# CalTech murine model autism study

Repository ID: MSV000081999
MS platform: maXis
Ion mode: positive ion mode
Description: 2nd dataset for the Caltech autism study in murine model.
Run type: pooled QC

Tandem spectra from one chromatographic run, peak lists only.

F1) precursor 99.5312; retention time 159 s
Product m/z | INTENSITY
77.000 | 39
87.003 | 100
88.023 | 23
92.946 | 28
96.009 | 31

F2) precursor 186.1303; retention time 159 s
Product m/z | INTENSITY
84.959 | 4
89.039 | 7
97.988 | 7
127.092 | 11
135.944 | 7
144.993 | 9
145.081 | 11
147.083 | 5
158.983 | 8
159.008 | 6
161.101 | 8
162.008 | 9
163.088 | 8
163.114 | 100
163.936 | 7
165.074 | 11
167.024 | 8
167.918 | 7
176.021 | 5
176.967 | 6
177.026 | 8
179.978 | 6
181.129 | 22
186.127 | 12

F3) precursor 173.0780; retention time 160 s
Product m/z | INTENSITY
100.988 | 8
114.093 | 8
119.014 | 9
125.055 | 8
130.062 | 10
131.930 | 9
132.002 | 30
138.993 | 8
144.002 | 6
149.943 | 20
150.013 | 13
150.943 | 6
153.064 | 7
154.984 | 9
155.993 | 5
159.821 | 6
167.006 | 6
167.948 | 12
173.079 | 100

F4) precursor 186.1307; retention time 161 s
Product m/z | INTENSITY
93.036 | 6
119.970 | 5
125.031 | 8
127.094 | 14
143.960 | 6
145.106 | 18
146.012 | 5
146.111 | 9
159.010 | 7
161.969 | 5
162.007 | 6
162.991 | 5
163.117 | 100
164.119 | 16
181.126 | 23
186.134 | 21

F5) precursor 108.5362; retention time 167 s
Product m/z | INTENSITY
86.009 | 62
87.006 | 100
88.020 | 44
89.965 | 41
96.007 | 44

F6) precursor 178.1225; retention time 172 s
Product m/z | INTENSITY
91.054 | 13
101.095 | 9
116.976 | 15
118.986 | 26
119.001 | 18
130.987 | 10
134.958 | 5
137.002 | 15
149.002 | 13
152.089 | 19
163.085 | 8
175.098 | 16
178.125 | 100

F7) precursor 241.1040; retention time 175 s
Product m/z | INTENSITY
140.148 | 12
152.988 | 10
174.963 | 9
177.922 | 13
178.965 | 8
180.988 | 9
193.044 | 7
198.995 | 7
201.003 | 8
219.016 | 9
228.119 | 7
234.983 | 7
237.852 | 4
241.105 | 100

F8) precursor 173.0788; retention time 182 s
Product m/z | INTENSITY
90.906 | 8
128.060 | 7
130.049 | 12
131.021 | 11
131.925 | 8
132.004 | 9
132.881 | 9
133.930 | 7
143.977 | 6
148.076 | 8
149.941 | 8
150.015 | 24
151.943 | 8
154.932 | 9
155.976 | 7
161.082 | 9
162.077 | 9
167.942 | 10
173.077 | 100

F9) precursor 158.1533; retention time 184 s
Product m/z | INTENSITY
90.942 | 13
146.962 | 8
158.156 | 100

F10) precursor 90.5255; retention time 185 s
Product m/z | INTENSITY
79.018 | 32
86.018 | 9
87.005 | 35
88.024 | 100

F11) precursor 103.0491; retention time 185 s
Product m/z | INTENSITY
79.019 | 50
88.023 | 100
91.019 | 6
97.029 | 58
100.033 | 13
103.049 | 5

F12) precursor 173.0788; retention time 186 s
Product m/z | INTENSITY
80.994 | 14
90.014 | 10
104.007 | 9
128.001 | 13
131.027 | 16
132.004 | 11
137.966 | 9
140.035 | 16
149.014 | 11
149.942 | 24
150.012 | 24
168.960 | 16
173.077 | 100

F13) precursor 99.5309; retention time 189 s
Product m/z | INTENSITY
87.003 | 100
88.779 | 24
90.949 | 31
96.019 | 36

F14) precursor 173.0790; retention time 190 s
Product m/z | INTENSITY
104.010 | 24
122.014 | 11
131.032 | 38
131.923 | 9
132.005 | 59
133.009 | 6
140.032 | 11
142.053 | 11
149.940 | 29
150.013 | 46
150.942 | 12
151.919 | 10
159.008 | 20
166.008 | 11
173.077 | 100

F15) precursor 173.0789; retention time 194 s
Product m/z | INTENSITY
99.979 | 11
128.989 | 11
132.003 | 20
132.931 | 7
141.958 | 4
149.939 | 14
150.012 | 34
150.893 | 8
153.000 | 9
154.972 | 6
155.066 | 6
167.936 | 6
173.078 | 100

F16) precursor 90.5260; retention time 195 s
Product m/z | INTENSITY
77.999 | 7
79.016 | 20
87.003 | 74
88.022 | 100

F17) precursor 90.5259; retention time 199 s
Product m/z | INTENSITY
79.017 | 26
80.020 | 9
87.004 | 14
88.008 | 15
88.023 | 100

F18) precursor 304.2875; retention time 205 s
Product m/z | INTENSITY
145.023 | 5
152.988 | 3
166.946 | 6
176.973 | 6
188.964 | 6
210.935 | 5
212.109 | 5
220.855 | 6
221.125 | 5
231.911 | 6
238.102 | 6
240.235 | 9
247.008 | 7
256.265 | 31
257.266 | 6
262.139 | 4
268.886 | 3
271.106 | 8
283.023 | 5
287.097 | 5
293.168 | 7
296.957 | 7
302.154 | 8
304.287 | 100

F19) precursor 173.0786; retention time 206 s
Product m/z | INTENSITY
99.006 | 12
105.941 | 9
127.841 | 11
131.925 | 9
132.002 | 18
140.033 | 12
144.004 | 13
149.940 | 17
150.014 | 82
151.936 | 20
155.973 | 9
158.060 | 11
160.117 | 20
164.972 | 9
167.014 | 9
168.955 | 4
173.080 | 100

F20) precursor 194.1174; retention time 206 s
Product m/z | INTENSITY
107.958 | 9
121.016 | 9
130.998 | 7
134.997 | 12
135.046 | 32
136.002 | 8
136.043 | 8
142.964 | 8
149.011 | 7
149.994 | 14
184.047 | 7
194.120 | 100

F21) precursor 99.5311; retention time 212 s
Product m/z | INTENSITY
86.003 | 16
87.001 | 100
89.014 | 62
93.863 | 13
96.010 | 36

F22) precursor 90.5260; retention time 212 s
Product m/z | INTENSITY
79.018 | 100
86.954 | 8
87.004 | 34
88.024 | 97

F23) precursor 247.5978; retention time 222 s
Product m/z | INTENSITY
119.085 | 30
124.088 | 11
131.004 | 8
135.084 | 12
140.993 | 11
169.045 | 33
178.046 | 14
185.000 | 15
191.039 | 12
212.013 | 10
214.079 | 12
216.036 | 16
221.152 | 14
223.956 | 11
227.086 | 30
229.126 | 13
231.935 | 13
236.090 | 100
244.989 | 14
245.090 | 53
245.831 | 7
245.981 | 13

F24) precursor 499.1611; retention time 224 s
Product m/z | INTENSITY
88.047 | 7
144.010 | 13
172.998 | 7
218.260 | 9
227.910 | 8
235.169 | 7
249.086 | 10
251.055 | 10
259.063 | 9
265.068 | 12
272.001 | 11
277.080 | 14
314.000 | 11
321.163 | 6
330.854 | 7
330.961 | 7
337.073 | 10
361.177 | 9
365.090 | 7
366.094 | 8
372.113 | 10
406.375 | 11
411.914 | 12
418.840 | 7
420.971 | 6
430.105 | 7
437.191 | 36
438.197 | 27
439.200 | 14
441.034 | 12
454.475 | 13
463.703 | 12
471.173 | 7
489.166 | 11
497.233 | 12
499.162 | 100

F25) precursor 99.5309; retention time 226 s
Product m/z | INTENSITY
77.998 | 41
83.496 | 35
86.003 | 34
87.004 | 100
97.686 | 29

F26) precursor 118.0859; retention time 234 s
Product m/z | INTENSITY
89.011 | 7
118.086 | 100

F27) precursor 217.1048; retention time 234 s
Product m/z | INTENSITY
115.037 | 6
134.890 | 6
134.964 | 6
151.940 | 5
156.983 | 5
159.006 | 13
170.016 | 10
182.975 | 5
184.995 | 6
194.979 | 8
204.008 | 12
217.104 | 100

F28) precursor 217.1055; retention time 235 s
Product m/z | INTENSITY
97.992 | 7
133.977 | 13
134.884 | 6
134.989 | 9
151.942 | 5
155.993 | 10
170.990 | 11
174.952 | 8
174.996 | 13
176.974 | 8
179.013 | 9
187.011 | 9
193.077 | 8
194.988 | 9
195.013 | 9
212.995 | 17
217.102 | 100

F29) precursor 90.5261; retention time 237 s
Product m/z | INTENSITY
77.998 | 8
79.016 | 16
87.001 | 13
88.022 | 100

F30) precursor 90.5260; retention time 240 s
Product m/z | INTENSITY
79.017 | 32
86.020 | 13
87.003 | 28
88.024 | 100

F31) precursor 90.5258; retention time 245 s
Product m/z | INTENSITY
79.018 | 38
87.003 | 39
88.023 | 100
88.214 | 5

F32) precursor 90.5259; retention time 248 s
Product m/z | INTENSITY
79.017 | 34
87.004 | 8
88.022 | 100

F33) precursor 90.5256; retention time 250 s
Product m/z | INTENSITY
78.903 | 11
79.018 | 42
86.989 | 9
87.003 | 26
88.024 | 100

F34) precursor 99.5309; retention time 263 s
Product m/z | INTENSITY
87.003 | 100
87.028 | 17
88.026 | 13
90.947 | 34
96.010 | 20

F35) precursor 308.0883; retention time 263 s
Product m/z | INTENSITY
75.026 | 12
95.007 | 5
115.952 | 8
132.928 | 9
147.004 | 11
171.042 | 9
197.075 | 8
202.032 | 12
204.999 | 8
221.152 | 4
235.088 | 8
241.884 | 11
243.029 | 8
248.885 | 16
255.001 | 12
259.986 | 17
263.026 | 7
264.015 | 9
267.072 | 6
284.158 | 10
285.071 | 100
287.046 | 8
287.078 | 10
290.968 | 19
303.077 | 17
304.861 | 9
305.090 | 7
306.329 | 13
308.091 | 37

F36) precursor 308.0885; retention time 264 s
Product m/z | INTENSITY
77.032 | 12
79.038 | 11
82.941 | 6
138.023 | 9
150.054 | 6
151.034 | 9
171.040 | 9
184.058 | 8
193.005 | 4
213.090 | 9
244.926 | 7
256.928 | 8
260.902 | 9
273.954 | 8
275.971 | 6
283.960 | 6
285.073 | 100
286.079 | 34
286.958 | 5
287.073 | 5
303.083 | 46
304.091 | 15
304.883 | 5
306.142 | 5
308.091 | 29

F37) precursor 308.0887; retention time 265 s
Product m/z | INTENSITY
98.989 | 11
121.939 | 6
135.116 | 8
141.013 | 8
151.023 | 5
171.041 | 10
177.081 | 8
204.843 | 7
204.885 | 10
220.914 | 13
232.088 | 7
233.034 | 7
237.925 | 9
244.009 | 16
248.033 | 8
267.064 | 20
268.050 | 8
270.022 | 10
270.882 | 7
272.896 | 8
274.090 | 18
278.999 | 9
282.938 | 10
283.054 | 8
283.783 | 10
285.030 | 10
285.073 | 100
286.076 | 8
290.911 | 7
292.088 | 12
303.080 | 30
304.008 | 7
304.081 | 9
306.301 | 13
308.088 | 33

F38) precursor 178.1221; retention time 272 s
Product m/z | INTENSITY
77.982 | 8
97.992 | 18
101.001 | 11
115.999 | 8
120.056 | 8
146.940 | 7
153.970 | 11
158.956 | 7
159.013 | 6
169.015 | 8
175.891 | 7
178.125 | 100

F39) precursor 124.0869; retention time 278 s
Product m/z | INTENSITY
78.033 | 7
84.955 | 5
91.029 | 7
98.017 | 9
105.034 | 4
113.963 | 14
114.966 | 6
124.088 | 100

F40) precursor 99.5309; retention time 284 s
Product m/z | INTENSITY
77.997 | 100
87.005 | 88
87.088 | 53
90.947 | 91
96.009 | 82
